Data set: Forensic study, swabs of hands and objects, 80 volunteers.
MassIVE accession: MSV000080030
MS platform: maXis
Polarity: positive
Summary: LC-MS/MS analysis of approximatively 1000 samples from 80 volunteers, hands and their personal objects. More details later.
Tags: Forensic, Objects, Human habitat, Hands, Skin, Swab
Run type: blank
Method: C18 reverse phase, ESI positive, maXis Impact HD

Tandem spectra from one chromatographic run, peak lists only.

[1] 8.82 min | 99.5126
[
80.9380 Th, 0.633
89.0075 Th, 0.778
92.1079 Th, 0.411
93.0604 Th, 0.400
97.0077 Th, 0.700
98.0057 Th, 1.000
]

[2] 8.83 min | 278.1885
[
90.9876 Th, 1.000
91.0559 Th, 0.714
105.0686 Th, 0.968
155.0886 Th, 0.777
156.9782 Th, 0.857
179.0725 Th, 0.714
217.0601 Th, 0.254
217.1831 Th, 0.794
228.7647 Th, 0.175
233.0966 Th, 0.603
233.1261 Th, 0.905
235.8575 Th, 0.762
254.9368 Th, 0.587
272.0366 Th, 0.587
]

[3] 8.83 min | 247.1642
[
80.9452 Th, 0.322
89.0601 Th, 0.376
91.9172 Th, 0.477
99.1139 Th, 0.356
107.0503 Th, 0.329
124.0855 Th, 1.000
125.0663 Th, 0.262
125.0918 Th, 0.463
133.9714 Th, 0.543
153.0997 Th, 0.403
182.9773 Th, 0.342
188.9874 Th, 0.141
189.9834 Th, 0.282
195.0113 Th, 0.215
206.9734 Th, 0.228
]

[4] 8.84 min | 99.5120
[
86.9397 Th, 0.589
88.0027 Th, 0.794
88.0684 Th, 0.089
97.0100 Th, 1.000
97.1171 Th, 0.170
98.0027 Th, 0.464
]

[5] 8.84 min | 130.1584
[
96.1128 Th, 0.123
111.0238 Th, 0.195
112.9688 Th, 0.091
116.9672 Th, 0.148
120.0248 Th, 0.130
130.1570 Th, 1.000
]

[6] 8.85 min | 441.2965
[
107.9817 Th, 0.271
120.9893 Th, 0.276
123.0468 Th, 0.212
140.0817 Th, 0.291
185.8899 Th, 0.222
203.0622 Th, 0.212
216.8811 Th, 0.281
303.1576 Th, 0.212
306.8793 Th, 0.315
328.8101 Th, 0.227
345.7743 Th, 0.271
354.6877 Th, 0.256
358.7539 Th, 0.227
360.8466 Th, 0.315
364.7997 Th, 0.291
373.2351 Th, 0.335
380.2652 Th, 0.217
387.1379 Th, 0.291
436.0110 Th, 0.227
439.2002 Th, 0.315
439.3436 Th, 0.330
441.3026 Th, 1.000
]

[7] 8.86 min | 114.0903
[
101.5108 Th, 0.442
102.5127 Th, 0.250
110.5081 Th, 0.391
111.5091 Th, 0.455
114.0894 Th, 1.000
]

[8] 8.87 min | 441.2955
[
99.0465 Th, 0.163
133.9784 Th, 0.208
136.0109 Th, 0.167
162.9083 Th, 0.157
172.0061 Th, 0.167
184.8885 Th, 0.170
190.8920 Th, 0.163
199.0850 Th, 0.170
233.1266 Th, 0.285
242.9621 Th, 0.244
253.0956 Th, 0.205
291.1645 Th, 0.192
296.8362 Th, 0.183
303.1057 Th, 0.151
306.9421 Th, 0.237
321.1486 Th, 0.154
327.7945 Th, 0.176
383.8828 Th, 0.215
396.2299 Th, 0.179
412.3410 Th, 0.160
420.2419 Th, 0.170
441.3017 Th, 1.000
]

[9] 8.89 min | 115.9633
[
98.9654 Th, 0.279
99.0425 Th, 1.000
]

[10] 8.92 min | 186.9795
[
99.9686 Th, 0.299
101.9600 Th, 0.402
115.9612 Th, 0.134
116.9612 Th, 0.472
118.9818 Th, 0.457
119.9703 Th, 0.512
121.8941 Th, 0.299
126.9741 Th, 0.394
128.9574 Th, 0.409
129.9639 Th, 0.323
137.9863 Th, 0.173
142.9954 Th, 0.622
145.9582 Th, 0.638
147.9509 Th, 0.402
163.9654 Th, 1.000
165.9673 Th, 0.417
181.9727 Th, 0.260
]

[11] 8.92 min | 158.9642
[
90.9764 Th, 1.000
93.9907 Th, 0.091
115.9590 Th, 0.372
116.9694 Th, 0.421
117.9605 Th, 0.446
]

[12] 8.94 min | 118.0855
[
88.0069 Th, 0.315
118.0841 Th, 1.000
]

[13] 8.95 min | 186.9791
[
101.9651 Th, 0.377
118.9774 Th, 0.253
119.9704 Th, 0.422
128.9600 Th, 0.390
129.9639 Th, 0.292
141.9845 Th, 0.318
142.9841 Th, 0.325
143.9550 Th, 0.396
145.0973 Th, 0.325
145.9571 Th, 0.325
159.0846 Th, 0.286
161.9785 Th, 0.428
162.9769 Th, 0.305
163.9659 Th, 1.000
165.9314 Th, 0.279
165.9570 Th, 0.344
170.0797 Th, 0.208
172.0296 Th, 0.299
180.9685 Th, 0.292
181.9674 Th, 0.266
181.9862 Th, 0.188
182.9770 Th, 0.214
]

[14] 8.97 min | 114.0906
[
98.9496 Th, 0.252
114.0926 Th, 1.000
]

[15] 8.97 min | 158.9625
[
90.9772 Th, 1.000
98.9615 Th, 0.153
114.0929 Th, 0.222
141.0859 Th, 0.035
]

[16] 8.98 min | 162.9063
[
117.9794 Th, 1.000
126.9700 Th, 0.770
128.9647 Th, 0.635
135.9729 Th, 0.824
137.1079 Th, 0.770
148.0895 Th, 0.473
162.9087 Th, 0.756
]

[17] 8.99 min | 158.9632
[
90.9771 Th, 1.000
94.0528 Th, 0.110
117.9609 Th, 0.240
128.8495 Th, 0.100
142.9722 Th, 0.300
]

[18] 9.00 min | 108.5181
[
95.5100 Th, 0.516
97.6551 Th, 0.164
98.0174 Th, 0.422
98.5104 Th, 1.000
100.0325 Th, 0.617
108.5162 Th, 0.555
]

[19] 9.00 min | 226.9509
[
90.9795 Th, 1.000
99.9689 Th, 0.259
116.9720 Th, 0.061
117.9828 Th, 0.249
119.9730 Th, 0.259
140.1129 Th, 0.152
143.9589 Th, 0.284
151.0140 Th, 0.274
158.9624 Th, 0.634
161.9643 Th, 0.218
162.0247 Th, 0.076
163.9713 Th, 0.203
166.0140 Th, 0.122
182.9025 Th, 0.234
185.9801 Th, 0.132
211.1473 Th, 0.208
224.2001 Th, 0.376
]

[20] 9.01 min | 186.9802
[
78.8787 Th, 0.290
101.9583 Th, 0.284
116.9548 Th, 0.407
118.9668 Th, 0.321
118.9803 Th, 0.333
119.9737 Th, 1.000
120.1211 Th, 0.142
120.1604 Th, 0.080
120.9767 Th, 0.271
127.9755 Th, 0.278
128.9647 Th, 0.228
129.9757 Th, 0.161
130.9566 Th, 0.259
137.9892 Th, 0.315
142.1035 Th, 0.364
145.9545 Th, 0.543
163.9653 Th, 0.340
164.2081 Th, 0.062
165.9602 Th, 0.259
181.9733 Th, 0.247
]

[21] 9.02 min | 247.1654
[
80.9471 Th, 0.224
82.9391 Th, 0.211
90.9745 Th, 0.323
107.0855 Th, 0.286
107.9615 Th, 0.329
109.0964 Th, 0.348
120.0732 Th, 0.472
124.0549 Th, 0.453
124.0893 Th, 1.000
125.0925 Th, 0.751
172.0955 Th, 0.342
177.9812 Th, 0.428
188.9905 Th, 0.298
189.0616 Th, 0.236
191.9948 Th, 0.242
202.8648 Th, 0.615
204.9740 Th, 0.323
205.0394 Th, 0.211
206.0027 Th, 0.391
207.1484 Th, 0.267
222.9994 Th, 0.404
224.9746 Th, 0.323
]

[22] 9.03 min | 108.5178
[
76.9345 Th, 0.940
87.9996 Th, 1.000
99.8535 Th, 0.200
]

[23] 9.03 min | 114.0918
[
101.5010 Th, 0.193
110.5126 Th, 0.222
111.5127 Th, 0.324
114.0911 Th, 1.000
]

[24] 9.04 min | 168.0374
[
114.0768 Th, 0.324
122.0788 Th, 0.667
122.9655 Th, 0.342
123.0824 Th, 0.504
125.0886 Th, 0.595
130.9541 Th, 0.567
151.0112 Th, 0.504
152.0022 Th, 0.514
168.0364 Th, 1.000
]

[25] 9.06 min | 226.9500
[
90.9774 Th, 1.000
99.9689 Th, 0.091
116.9698 Th, 0.111
117.9791 Th, 0.136
139.9928 Th, 0.173
140.9824 Th, 0.111
141.9494 Th, 0.123
142.9863 Th, 0.131
151.0114 Th, 0.151
158.9633 Th, 0.237
160.1449 Th, 0.081
161.9664 Th, 0.141
162.9571 Th, 0.153
163.9610 Th, 0.096
184.9872 Th, 0.136
185.0134 Th, 0.079
186.9797 Th, 0.099
]

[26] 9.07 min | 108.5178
[
87.0124 Th, 0.763
99.5084 Th, 0.855
106.0103 Th, 0.763
106.5164 Th, 0.895
108.5213 Th, 1.000
]

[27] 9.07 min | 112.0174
[
88.0054 Th, 0.899
88.9984 Th, 0.303
97.0096 Th, 0.657
98.0059 Th, 0.328
98.9579 Th, 0.252
99.0034 Th, 0.278
100.0131 Th, 0.455
100.9612 Th, 0.354
101.0123 Th, 0.642
106.0175 Th, 0.323
107.0135 Th, 0.344
108.9615 Th, 0.177
109.0171 Th, 1.000
110.0187 Th, 0.288
]

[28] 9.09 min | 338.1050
[
82.9464 Th, 0.349
90.9784 Th, 0.417
119.0842 Th, 0.514
128.9602 Th, 0.388
132.9868 Th, 0.359
176.9696 Th, 0.582
178.9186 Th, 0.427
188.9086 Th, 0.476
196.8649 Th, 0.621
237.7271 Th, 0.281
240.8452 Th, 0.543
252.9923 Th, 0.184
253.2928 Th, 0.660
260.8913 Th, 0.631
268.9737 Th, 0.378
276.7890 Th, 0.476
281.1318 Th, 0.369
289.0292 Th, 0.301
311.2385 Th, 0.165
316.8326 Th, 0.485
319.2539 Th, 0.514
338.1072 Th, 1.000
]

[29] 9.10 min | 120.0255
[
91.9669 Th, 0.469
100.0165 Th, 0.575
111.0211 Th, 1.000
114.9789 Th, 0.336
114.9938 Th, 0.540
117.9759 Th, 0.496
118.0126 Th, 0.540
]

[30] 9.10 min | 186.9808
[
99.9688 Th, 0.464
101.9663 Th, 0.370
117.9729 Th, 0.391
118.9672 Th, 0.580
119.9736 Th, 0.978
120.8367 Th, 0.384
120.8695 Th, 0.123
129.0255 Th, 0.391
131.9799 Th, 0.312
145.9577 Th, 1.000
162.9748 Th, 0.196
163.9630 Th, 0.747
170.0983 Th, 0.341
179.9863 Th, 0.326
180.9785 Th, 0.304
181.9742 Th, 0.384
]

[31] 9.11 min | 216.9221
[
80.9489 Th, 1.000
118.9647 Th, 0.376
148.9324 Th, 0.444
151.9435 Th, 0.286
164.0169 Th, 0.323
176.9562 Th, 0.331
198.9397 Th, 0.436
]

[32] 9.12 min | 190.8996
[
87.9791 Th, 1.000
116.1070 Th, 0.436
133.9672 Th, 0.444
138.9034 Th, 0.371
139.9621 Th, 0.419
179.0273 Th, 0.605
185.9743 Th, 0.314
190.8990 Th, 0.347
]

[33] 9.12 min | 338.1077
[
135.0138 Th, 0.398
168.0355 Th, 0.534
184.8834 Th, 0.500
190.9005 Th, 0.466
198.1860 Th, 0.449
200.9549 Th, 0.330
229.1829 Th, 0.449
235.0767 Th, 0.458
255.9568 Th, 0.415
281.1678 Th, 0.398
291.8846 Th, 0.441
291.9390 Th, 0.263
305.2975 Th, 0.229
320.9854 Th, 0.263
334.3564 Th, 0.093
336.2027 Th, 0.339
338.1046 Th, 1.000
]

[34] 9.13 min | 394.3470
[
147.0147 Th, 0.354
155.0366 Th, 0.463
168.0355 Th, 0.395
183.9440 Th, 0.279
185.9743 Th, 0.367
190.0218 Th, 0.762
195.1335 Th, 0.347
200.8591 Th, 0.694
226.9494 Th, 0.551
259.0862 Th, 0.340
281.2012 Th, 0.449
295.0448 Th, 0.354
315.1570 Th, 0.286
325.9298 Th, 0.333
334.8654 Th, 0.361
337.1100 Th, 0.449
353.2113 Th, 0.503
367.1927 Th, 0.306
372.2164 Th, 0.374
373.2129 Th, 0.279
378.3341 Th, 0.286
394.3494 Th, 1.000
]

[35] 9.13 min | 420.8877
[
82.9480 Th, 0.455
108.0460 Th, 0.500
135.0277 Th, 0.455
142.0914 Th, 0.527
158.9621 Th, 0.555
184.8861 Th, 0.473
185.1511 Th, 0.582
195.1224 Th, 0.500
199.9586 Th, 0.464
200.9437 Th, 0.527
203.0513 Th, 0.563
203.7743 Th, 0.473
216.9264 Th, 0.791
218.9180 Th, 0.591
224.9026 Th, 0.509
226.9520 Th, 1.000
280.8679 Th, 0.473
299.0740 Th, 0.446
320.8963 Th, 0.600
351.8266 Th, 0.518
366.3246 Th, 0.446
419.2426 Th, 0.873
]

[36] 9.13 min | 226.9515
[
80.9452 Th, 0.184
82.0182 Th, 0.144
90.9763 Th, 1.000
91.0313 Th, 0.064
99.9668 Th, 0.197
106.0715 Th, 0.184
117.9826 Th, 0.194
129.9594 Th, 0.154
143.9552 Th, 0.174
144.9659 Th, 0.187
145.9585 Th, 0.197
146.9520 Th, 0.137
156.1400 Th, 0.130
158.9636 Th, 0.957
161.9687 Th, 0.110
182.0294 Th, 0.154
184.9864 Th, 0.164
187.0168 Th, 0.104
215.1373 Th, 0.107
225.1889 Th, 0.147
]

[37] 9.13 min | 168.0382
[
82.0254 Th, 0.303
107.9655 Th, 0.542
126.9676 Th, 0.174
168.0398 Th, 1.000
]

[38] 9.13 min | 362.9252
[
80.9434 Th, 0.400
89.0657 Th, 0.424
90.9749 Th, 0.688
158.9169 Th, 0.300
158.9663 Th, 1.000
159.0272 Th, 0.294
174.0224 Th, 0.376
184.8780 Th, 0.306
226.9493 Th, 0.818
227.9519 Th, 0.376
240.9712 Th, 0.323
271.9842 Th, 0.429
294.9219 Th, 0.347
295.1507 Th, 0.265
297.1040 Th, 0.371
304.9121 Th, 0.294
323.7086 Th, 0.412
324.8075 Th, 0.265
328.0219 Th, 0.247
343.7745 Th, 0.288
361.1532 Th, 0.229
361.1987 Th, 0.265
]

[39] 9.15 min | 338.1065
[
87.9342 Th, 0.271
106.9494 Th, 0.685
135.0067 Th, 0.643
140.1548 Th, 1.000
164.8603 Th, 0.328
185.1157 Th, 0.186
195.2138 Th, 0.771
257.9065 Th, 0.457
264.1306 Th, 0.700
277.1222 Th, 0.443
296.2168 Th, 0.871
308.9027 Th, 0.386
318.2662 Th, 0.685
335.2981 Th, 0.357
338.1100 Th, 0.785
]

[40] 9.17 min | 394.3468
[
155.1826 Th, 0.105
158.9585 Th, 0.184
168.0380 Th, 0.085
168.0560 Th, 0.094
172.1184 Th, 0.082
184.8887 Th, 0.108
190.0217 Th, 0.091
191.0259 Th, 0.086
192.0273 Th, 0.063
222.9807 Th, 0.096
226.9454 Th, 0.219
255.2224 Th, 0.093
256.9575 Th, 0.088
281.2242 Th, 0.063
298.1051 Th, 0.069
323.2607 Th, 0.066
336.8361 Th, 0.111
337.1097 Th, 0.063
355.9535 Th, 0.079
378.0323 Th, 0.068
386.4777 Th, 0.074
394.3476 Th, 1.000
]

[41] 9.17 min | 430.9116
[
90.9784 Th, 0.369
108.0873 Th, 0.358
115.8735 Th, 0.214
121.8854 Th, 0.230
194.0878 Th, 0.273
212.1473 Th, 0.208
217.0775 Th, 0.283
226.9503 Th, 1.000
227.0810 Th, 0.251
267.0885 Th, 0.337
306.9424 Th, 0.278
317.0334 Th, 0.235
317.0971 Th, 0.289
362.0943 Th, 0.283
362.9209 Th, 0.353
365.1382 Th, 0.257
365.9554 Th, 0.283
368.8168 Th, 0.219
400.2807 Th, 0.289
415.2448 Th, 0.225
429.1566 Th, 0.251
429.2430 Th, 0.235
]

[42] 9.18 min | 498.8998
[
90.9755 Th, 0.840
116.0512 Th, 0.306
154.0209 Th, 0.451
158.9619 Th, 0.403
185.8901 Th, 0.333
191.9006 Th, 0.361
200.2340 Th, 0.354
216.9223 Th, 0.340
226.9499 Th, 1.000
284.8193 Th, 0.465
302.8188 Th, 0.326
313.9438 Th, 0.368
315.9724 Th, 0.306
388.8888 Th, 0.306
433.1232 Th, 0.333
437.0707 Th, 0.292
456.8430 Th, 0.347
465.7792 Th, 0.333
478.3300 Th, 0.410
481.2649 Th, 0.319
496.3791 Th, 0.389
496.8531 Th, 0.326
]

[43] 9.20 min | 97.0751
[
78.9385 Th, 0.343
97.0763 Th, 1.000
]

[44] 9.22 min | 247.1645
[
80.9489 Th, 0.315
82.9460 Th, 0.093
83.0674 Th, 0.500
92.9184 Th, 0.407
107.9652 Th, 0.417
117.9821 Th, 0.528
123.0777 Th, 0.444
124.0844 Th, 1.000
134.0130 Th, 0.380
135.9646 Th, 0.269
136.0712 Th, 0.389
160.9807 Th, 0.361
189.0445 Th, 0.491
197.9926 Th, 0.500
206.1446 Th, 0.435
206.9960 Th, 0.574
213.1095 Th, 0.361
222.9924 Th, 0.361
]

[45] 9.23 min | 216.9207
[
80.9487 Th, 1.000
90.9761 Th, 0.376
135.9252 Th, 0.427
174.9675 Th, 0.162
186.1476 Th, 0.539
190.8884 Th, 0.051
216.9192 Th, 0.419
]

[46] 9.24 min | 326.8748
[
90.9743 Th, 0.358
125.0307 Th, 0.471
137.0493 Th, 0.398
139.0158 Th, 0.528
152.0045 Th, 0.488
158.9606 Th, 0.740
172.0168 Th, 0.455
229.1286 Th, 0.350
229.8905 Th, 0.374
251.0035 Th, 0.374
261.8949 Th, 1.000
262.8851 Th, 0.553
263.8917 Th, 0.350
263.9369 Th, 0.439
277.1686 Th, 0.382
281.0110 Th, 0.545
281.8999 Th, 0.512
282.8535 Th, 0.374
304.6724 Th, 0.512
306.1489 Th, 0.496
325.2406 Th, 0.463
325.2639 Th, 0.480
]

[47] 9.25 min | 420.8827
[
90.9914 Th, 0.532
146.9881 Th, 0.452
171.1445 Th, 0.476
172.0089 Th, 0.693
190.8996 Th, 0.355
192.9292 Th, 0.500
215.1284 Th, 0.363
216.9284 Th, 0.444
226.9432 Th, 1.000
227.0630 Th, 0.395
227.2728 Th, 0.363
260.9933 Th, 0.395
288.8155 Th, 0.395
295.1197 Th, 0.387
307.9777 Th, 0.468
341.9852 Th, 0.355
353.0466 Th, 0.444
354.9204 Th, 0.355
389.2299 Th, 0.444
395.2417 Th, 0.427
415.2084 Th, 0.605
419.2509 Th, 0.476
]

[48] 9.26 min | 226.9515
[
80.9489 Th, 0.198
90.9771 Th, 0.722
92.9706 Th, 0.071
100.1141 Th, 0.236
114.9577 Th, 0.146
116.9721 Th, 0.278
119.9731 Th, 0.278
121.1058 Th, 0.141
143.9605 Th, 0.344
145.9572 Th, 0.307
158.9646 Th, 1.000
161.9774 Th, 0.260
163.9611 Th, 0.269
168.9907 Th, 0.250
179.9812 Th, 0.165
184.9785 Th, 0.047
186.9801 Th, 0.250
210.1548 Th, 0.222
]

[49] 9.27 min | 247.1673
[
124.0863 Th, 1.000
124.1147 Th, 0.409
132.9845 Th, 0.417
147.0078 Th, 0.296
163.0943 Th, 0.435
189.0726 Th, 0.339
204.9891 Th, 0.539
205.1363 Th, 0.513
]

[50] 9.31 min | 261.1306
[
116.9608 Th, 0.241
184.0919 Th, 0.224
200.8756 Th, 0.306
202.0720 Th, 0.082
204.8992 Th, 0.341
225.0483 Th, 0.035
261.1300 Th, 1.000
]

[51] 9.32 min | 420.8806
[
90.9704 Th, 0.510
104.0095 Th, 0.643
148.0139 Th, 0.449
156.9879 Th, 0.561
158.9630 Th, 0.510
181.9486 Th, 0.643
184.8939 Th, 0.653
216.9244 Th, 0.510
226.9497 Th, 0.929
233.1782 Th, 0.510
237.9775 Th, 0.592
267.0915 Th, 0.551
273.9345 Th, 0.439
284.9062 Th, 0.500
325.2298 Th, 0.663
352.9043 Th, 0.816
372.7591 Th, 0.439
377.3326 Th, 0.510
383.1548 Th, 0.480
419.2223 Th, 1.000
419.2538 Th, 0.551
419.2988 Th, 0.643
]

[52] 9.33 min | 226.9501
[
80.9449 Th, 0.058
87.9993 Th, 0.065
90.9767 Th, 1.000
99.9664 Th, 0.066
100.9587 Th, 0.075
105.0296 Th, 0.085
114.9485 Th, 0.085
116.9671 Th, 0.071
119.9680 Th, 0.075
126.9649 Th, 0.066
142.9881 Th, 0.090
144.1719 Th, 0.061
145.9569 Th, 0.129
158.9617 Th, 0.486
168.0427 Th, 0.080
171.1206 Th, 0.071
182.9015 Th, 0.109
184.9845 Th, 0.103
186.9890 Th, 0.083
205.0042 Th, 0.090
212.1062 Th, 0.070
226.9491 Th, 0.085
]

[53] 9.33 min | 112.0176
[
88.0086 Th, 0.408
89.0016 Th, 0.530
97.0079 Th, 1.000
98.0075 Th, 0.390
98.9652 Th, 0.311
100.0149 Th, 0.640
100.0300 Th, 0.744
102.9558 Th, 0.274
103.0607 Th, 0.213
105.8829 Th, 0.293
106.0159 Th, 0.122
107.0109 Th, 0.488
109.0152 Th, 0.317
109.0335 Th, 0.311
110.0167 Th, 0.445
]

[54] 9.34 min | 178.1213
[
91.0556 Th, 0.653
119.0445 Th, 0.813
119.0748 Th, 0.760
136.0780 Th, 1.000
159.9732 Th, 0.813
173.9458 Th, 0.533
178.1173 Th, 0.640
]

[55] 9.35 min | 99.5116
[
74.9441 Th, 0.796
88.0014 Th, 0.807
89.0000 Th, 0.709
97.0085 Th, 1.000
98.0086 Th, 0.742
]

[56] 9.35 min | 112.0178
[
78.9986 Th, 0.427
88.0070 Th, 1.000
89.0037 Th, 0.530
97.0102 Th, 0.940
98.0060 Th, 0.795
101.0094 Th, 0.556
101.1307 Th, 0.282
106.0141 Th, 0.564
109.0202 Th, 0.539
110.0116 Th, 0.470
110.0762 Th, 0.120
]

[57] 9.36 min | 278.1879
[
82.9533 Th, 0.729
105.0767 Th, 1.000
118.0794 Th, 0.529
121.1229 Th, 0.786
136.0899 Th, 0.815
138.0495 Th, 0.343
162.9948 Th, 0.572
175.0965 Th, 0.086
178.0709 Th, 0.143
194.1072 Th, 0.715
202.0835 Th, 0.772
218.1126 Th, 0.715
233.1329 Th, 0.800
234.1873 Th, 0.815
240.9061 Th, 0.614
261.8997 Th, 0.829
266.1926 Th, 0.414
]

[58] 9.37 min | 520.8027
[
130.1545 Th, 0.509
158.9669 Th, 0.444
184.8995 Th, 0.481
200.9604 Th, 0.472
215.0672 Th, 0.519
221.1470 Th, 0.472
221.7949 Th, 0.519
225.1499 Th, 0.407
226.9469 Th, 0.398
238.9263 Th, 0.398
243.9269 Th, 0.426
252.8777 Th, 0.629
267.0918 Th, 0.629
275.0776 Th, 0.426
286.8425 Th, 0.629
317.2281 Th, 0.629
373.2317 Th, 0.417
477.4131 Th, 0.528
495.8167 Th, 0.463
497.7308 Th, 0.407
518.3089 Th, 1.000
519.1193 Th, 0.407
]

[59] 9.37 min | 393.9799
[
90.9768 Th, 0.612
98.9180 Th, 0.600
122.9257 Th, 0.718
123.9350 Th, 0.777
158.9556 Th, 0.718
158.9744 Th, 0.647
164.9216 Th, 0.471
167.0370 Th, 0.565
168.0379 Th, 0.424
175.0255 Th, 0.659
208.0271 Th, 0.494
208.9140 Th, 0.918
226.0785 Th, 0.447
226.9522 Th, 1.000
257.9928 Th, 0.471
284.8193 Th, 0.753
317.2422 Th, 0.612
321.1489 Th, 0.659
327.2012 Th, 0.518
332.2402 Th, 0.812
390.1992 Th, 0.494
392.3619 Th, 0.518
]

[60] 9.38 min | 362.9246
[
90.9757 Th, 0.388
147.0122 Th, 0.294
158.9509 Th, 0.400
158.9613 Th, 0.235
158.9677 Th, 0.329
162.1584 Th, 0.271
184.8906 Th, 0.335
191.0123 Th, 0.312
197.9649 Th, 0.359
217.0806 Th, 0.312
225.8695 Th, 0.282
226.9486 Th, 1.000
241.0451 Th, 0.247
294.9320 Th, 0.206
295.0754 Th, 0.318
295.1062 Th, 0.224
298.0812 Th, 0.229
316.9167 Th, 0.306
317.1327 Th, 0.406
361.1306 Th, 0.265
361.1608 Th, 0.218
361.2364 Th, 0.200
]
